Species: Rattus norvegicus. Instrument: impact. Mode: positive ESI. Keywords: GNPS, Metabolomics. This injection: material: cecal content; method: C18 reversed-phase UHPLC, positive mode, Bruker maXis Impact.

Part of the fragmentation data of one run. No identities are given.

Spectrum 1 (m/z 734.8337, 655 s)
732.149/374
731.812/849
731.474/847
731.134/387
709.451/245
679.445/252
665.437/257
651.415/324
593.380/314
563.368/309
561.347/312
549.355/361
505.325/274
504.826/314
491.316/281
468.289/310
447.286/392
439.264/350
409.260/530
405.239/297
177.112/335
175.129/928
157.120/768
133.082/350
117.088/999
115.072/392
99.077/447
89.058/268

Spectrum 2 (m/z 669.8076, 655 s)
668.110/374
667.767/574
667.437/587
637.403/352
621.408/684
579.365/526
563.370/708
505.328/820
504.320/721
475.801/406
475.302/564
467.304/400
463.280/400
447.285/940
446.277/460
438.284/507
419.262/403
417.260/545
405.240/527
389.244/999
388.238/529
347.199/543
331.203/420
313.195/583
233.170/567
175.129/719
117.089/809
115.073/564

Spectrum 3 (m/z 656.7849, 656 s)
651.419/640
621.409/813
593.374/415
563.367/818
535.333/569
505.328/775
482.305/372
477.297/649
467.303/387
453.788/511
453.291/426
447.285/999
438.285/361
433.272/415
424.765/467
424.263/380
419.251/752
409.261/395
395.246/597
389.248/924
380.240/467
366.226/453
361.213/358
186.120/419
175.129/594
117.089/529
115.073/384
99.079/448

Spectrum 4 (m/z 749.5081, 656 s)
746.824/364
746.484/438
746.145/483
745.834/909
737.491/711
708.451/380
679.445/308
639.383/330
621.401/451
592.374/307
563.366/445
534.329/269
505.325/510
447.289/312
418.249/343
409.255/337
389.245/290
388.241/272
305.155/368
244.165/280
233.170/263
177.109/285
175.129/999
133.083/422
117.087/862
115.073/348
99.079/343
89.058/371

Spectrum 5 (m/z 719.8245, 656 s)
718.141/255
717.802/424
717.469/543
717.133/999
716.801/644
709.457/245
695.444/296
679.451/353
672.779/260
621.408/260
563.370/294
505.329/343
496.823/260
467.303/299
447.288/527
438.787/229
419.254/229
417.251/260
409.261/217
405.240/211
233.170/225
186.121/234
175.129/501
157.119/289
117.088/886
115.075/448
108.082/271
99.079/292

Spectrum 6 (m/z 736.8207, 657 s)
736.820/999
711.439/35
679.452/52
621.408/42
563.363/61
526.331/40
512.323/53
511.324/43
505.321/45
497.314/37
490.302/36
483.293/71
467.304/44
461.282/48
454.277/37
453.281/44
447.288/56
425.257/53
417.256/42
389.244/48
380.241/38
175.130/124
165.098/37
157.119/45
133.082/64
117.088/90
115.073/36
99.078/57

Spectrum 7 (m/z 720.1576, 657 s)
717.472/587
717.137/909
716.801/735
679.448/301
665.441/279
621.408/622
607.388/323
563.369/364
505.322/633
490.309/308
482.307/327
477.297/308
468.289/258
460.291/308
447.283/614
438.277/380
431.273/285
424.269/299
419.257/279
409.259/359
389.242/370
388.239/305
233.170/379
175.129/756
157.118/426
117.089/999
115.074/297
99.079/408

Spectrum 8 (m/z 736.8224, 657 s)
736.820/999
711.443/37
681.435/38
679.451/51
653.399/33
622.419/34
621.406/40
563.368/37
549.353/33
541.336/38
537.327/36
519.328/35
505.327/45
483.299/44
467.302/35
447.285/47
438.282/52
433.269/43
425.253/38
421.233/34
409.260/54
396.234/48
380.240/43
175.131/40
133.084/46
117.090/105
99.079/56
87.043/43

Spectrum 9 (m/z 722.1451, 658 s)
722.144/999
679.440/41
621.403/66
563.366/47
554.362/39
505.323/48
497.315/41
482.310/38
467.303/67
447.282/59
438.281/82
424.270/37
419.256/38
409.263/45
403.243/47
389.242/63
380.240/48
351.218/41
342.212/41
233.170/36
215.142/36
186.120/60
175.130/50
157.119/62
133.082/39
117.088/98
99.078/52
87.042/44

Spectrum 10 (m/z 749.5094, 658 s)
746.479/485
746.158/919
745.836/999
745.494/429
738.491/344
737.487/691
725.498/421
679.449/419
639.378/324
621.405/575
607.392/349
563.356/986
505.323/688
476.288/444
447.284/747
418.246/319
389.233/555
349.179/416
233.168/855
186.121/321
175.130/711
166.087/365
157.119/311
144.074/349
137.106/316
117.089/599
115.073/341
99.078/668

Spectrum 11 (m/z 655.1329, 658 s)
652.426/327
651.415/695
621.404/504
593.381/658
563.372/570
540.347/347
535.340/547
511.331/484
505.325/442
482.303/433
477.295/639
467.303/319
453.283/641
447.285/772
438.284/433
424.768/329
419.256/601
409.262/452
395.247/362
389.246/627
380.242/334
371.239/320
366.225/514
361.209/429
233.171/333
186.120/337
175.129/705
117.088/999

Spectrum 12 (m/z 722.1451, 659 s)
722.145/999
679.449/68
623.393/38
621.410/45
563.369/61
549.352/31
525.349/31
519.332/33
506.333/30
505.322/58
491.308/34
490.304/36
475.295/43
468.293/38
447.285/58
439.276/33
438.283/43
433.269/31
409.759/42
409.263/54
389.245/51
375.228/30
313.191/38
233.172/36
175.129/66
157.120/42
133.084/30
117.089/49

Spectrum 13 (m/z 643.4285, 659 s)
643.426/999
640.400/23
621.409/49
607.394/31
563.371/33
549.359/30
525.341/35
506.328/27
505.325/75
496.326/36
491.310/35
489.316/35
467.302/35
460.291/30
447.286/62
438.284/24
433.267/43
431.769/27
431.275/61
409.263/49
402.253/51
389.247/54
375.229/34
313.190/28
175.132/36
157.120/41
117.088/67
115.076/23

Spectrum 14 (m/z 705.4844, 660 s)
703.456/289
703.137/405
702.793/523
702.468/999
702.130/516
679.454/236
665.427/208
651.423/245
621.410/213
593.377/209
563.368/325
549.350/188
535.342/246
507.308/218
491.315/267
482.308/249
477.293/199
446.281/259
431.271/220
424.265/309
419.255/233
395.247/235
361.208/190
233.169/248
175.130/371
117.088/541
115.074/255
99.078/302

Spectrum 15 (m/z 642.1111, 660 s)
640.403/443
639.152/418
639.090/387
638.666/560
621.412/594
607.390/510
563.365/625
549.353/725
505.329/999
496.318/423
491.316/552
489.310/452
467.302/514
460.291/523
448.292/414
447.282/580
438.282/496
433.268/697
431.774/383
431.271/443
402.259/520
389.246/757
375.231/436
233.171/358
186.119/474
175.128/585
117.089/737
99.079/376

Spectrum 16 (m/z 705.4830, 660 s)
703.465/343
702.459/772
702.129/960
695.438/389
681.434/403
679.455/407
621.413/469
593.383/367
565.348/339
535.337/431
526.335/369
505.330/673
497.320/356
477.293/380
453.282/423
447.282/524
439.279/363
433.268/348
419.257/431
410.251/460
405.236/387
395.246/356
233.169/669
175.130/585
117.088/999
99.080/354
89.059/389
87.043/515

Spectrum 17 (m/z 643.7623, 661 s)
643.764/999
621.409/33
607.389/33
563.372/52
549.355/31
505.324/35
496.322/19
491.311/36
489.814/25
489.313/24
467.309/21
460.798/24
460.294/17
447.288/48
438.283/28
433.269/17
431.269/19
409.262/32
402.254/36
390.249/18
389.244/46
380.244/21
375.231/30
371.236/19
175.130/23
157.118/18
117.089/35
115.075/28

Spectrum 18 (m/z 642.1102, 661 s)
639.088/365
622.411/500
621.409/657
607.394/571
563.371/674
549.354/953
518.335/464
505.331/826
491.311/531
460.298/377
447.285/940
438.284/571
433.266/579
431.777/350
409.258/441
402.255/599
389.246/999
380.241/542
373.233/514
331.204/333
313.192/394
233.172/333
219.155/314
186.123/398
175.129/407
117.088/575
99.080/335
87.043/331

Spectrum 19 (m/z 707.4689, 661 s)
707.467/999
705.469/34
681.435/48
679.449/48
665.432/36
621.403/42
526.333/35
505.328/60
497.316/48
482.307/38
468.295/45
447.282/36
446.277/40
439.270/65
424.264/48
417.260/37
410.255/45
409.264/44
405.239/34
389.248/35
381.231/60
380.241/46
313.193/38
179.112/34
175.131/40
117.088/71
99.078/59
87.041/42

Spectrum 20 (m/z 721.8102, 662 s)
721.810/999
680.449/24
679.447/52
667.415/29
621.411/38
609.373/23
563.369/34
548.350/30
525.339/23
505.330/36
491.312/29
490.303/35
489.314/22
467.299/36
461.284/30
447.284/60
438.278/40
432.262/30
409.260/29
403.245/23
389.246/41
380.243/39
319.168/25
186.121/29
175.128/30
151.082/35
117.089/47
99.078/35

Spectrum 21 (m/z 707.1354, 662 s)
707.135/999
695.447/21
681.425/22
679.453/37
665.430/23
623.392/23
621.409/32
563.364/25
526.832/22
526.334/22
505.326/34
468.291/30
467.294/24
447.282/30
439.271/30
438.284/31
410.254/31
409.260/42
389.245/31
388.235/23
380.236/23
233.170/26
175.129/46
157.099/22
133.083/33
117.089/48
115.072/34
99.078/22

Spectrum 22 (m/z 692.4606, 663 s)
692.461/999
679.446/46
621.397/28
563.370/36
535.341/29
505.326/41
504.825/28
504.314/32
482.815/25
482.300/26
475.293/28
463.284/28
447.281/49
446.277/38
417.256/37
405.235/25
389.247/27
388.241/37
380.241/34
375.230/29
347.199/26
190.898/124
175.129/43
157.119/38
117.088/69
115.072/31
99.079/43
89.057/40

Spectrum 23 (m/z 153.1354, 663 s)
153.135/999
125.104/75
98.084/55
96.077/105

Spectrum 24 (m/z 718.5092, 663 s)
716.806/500
716.468/609
716.136/496
692.459/240
679.449/622
667.413/276
621.412/431
577.363/240
563.365/453
551.328/240
505.327/436
496.323/240
490.306/330
461.288/322
449.269/262
447.286/489
438.279/484
435.249/262
432.264/466
409.262/241
403.245/266
389.245/521
374.224/428
175.129/661
151.083/381
133.083/331
117.089/999
99.078/385

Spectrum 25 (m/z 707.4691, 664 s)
707.470/999
681.430/37
679.453/47
623.394/33
621.412/53
565.348/34
563.370/50
526.334/29
507.309/31
505.324/52
497.312/39
468.289/57
447.286/64
439.773/32
439.272/48
438.281/59
431.272/46
410.252/71
409.260/50
391.224/45
389.246/63
380.241/37
313.194/30
175.130/53
157.120/44
117.088/52
115.073/38
99.078/38

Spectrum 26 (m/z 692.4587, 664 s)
692.461/999
679.449/33
665.432/24
621.403/39
549.352/23
533.344/27
505.328/29
504.312/24
477.295/23
475.301/24
463.282/31
453.286/23
447.285/52
446.276/27
424.267/27
417.257/23
409.261/35
405.242/25
395.246/23
389.244/28
208.906/29
190.899/64
186.121/27
175.129/39
117.090/29
115.072/24
99.079/34
87.042/33

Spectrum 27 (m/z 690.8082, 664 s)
688.464/357
688.124/523
687.786/999
687.458/511
679.453/464
637.400/503
621.412/706
607.392/384
563.367/406
535.339/370
521.321/397
505.327/659
477.296/471
475.300/434
463.274/350
447.288/768
446.280/709
419.255/377
417.258/431
405.241/459
233.171/390
190.898/687
186.123/382
175.129/903
157.121/519
117.088/768
115.073/392
108.085/357

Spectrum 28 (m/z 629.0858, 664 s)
629.086/999
621.407/80
563.365/84
525.344/18
505.327/75
503.316/31
496.319/25
467.803/20
467.304/35
448.287/25
447.285/102
445.265/22
438.280/60
429.281/18
409.762/18
409.261/43
389.243/64
380.747/21
380.241/33
371.237/23
351.219/25
331.201/25
313.196/35
186.121/24
175.130/42
158.962/22
117.089/37
90.976/21

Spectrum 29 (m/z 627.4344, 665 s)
624.021/389
622.417/271
621.410/787
563.367/872
525.349/312
505.325/920
503.311/288
496.326/347
467.799/282
467.305/395
448.291/339
447.283/999
438.278/459
409.763/324
409.260/859
389.244/886
380.240/453
371.239/346
351.220/353
331.203/276
313.196/365
233.169/339
186.122/274
175.131/552
158.961/398
157.120/303
117.088/465
115.072/307

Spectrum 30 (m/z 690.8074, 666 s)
687.785/744
687.455/452
679.453/519
621.409/999
591.381/427
563.367/702
533.336/490
505.325/922
504.313/480
475.806/594
463.280/497
460.294/507
447.284/819
446.283/676
433.270/447
417.262/670
409.259/512
405.241/444
389.245/690
388.234/620
371.233/440
233.171/585
190.899/624
175.130/500
157.118/660
117.088/867
115.071/585
99.079/444
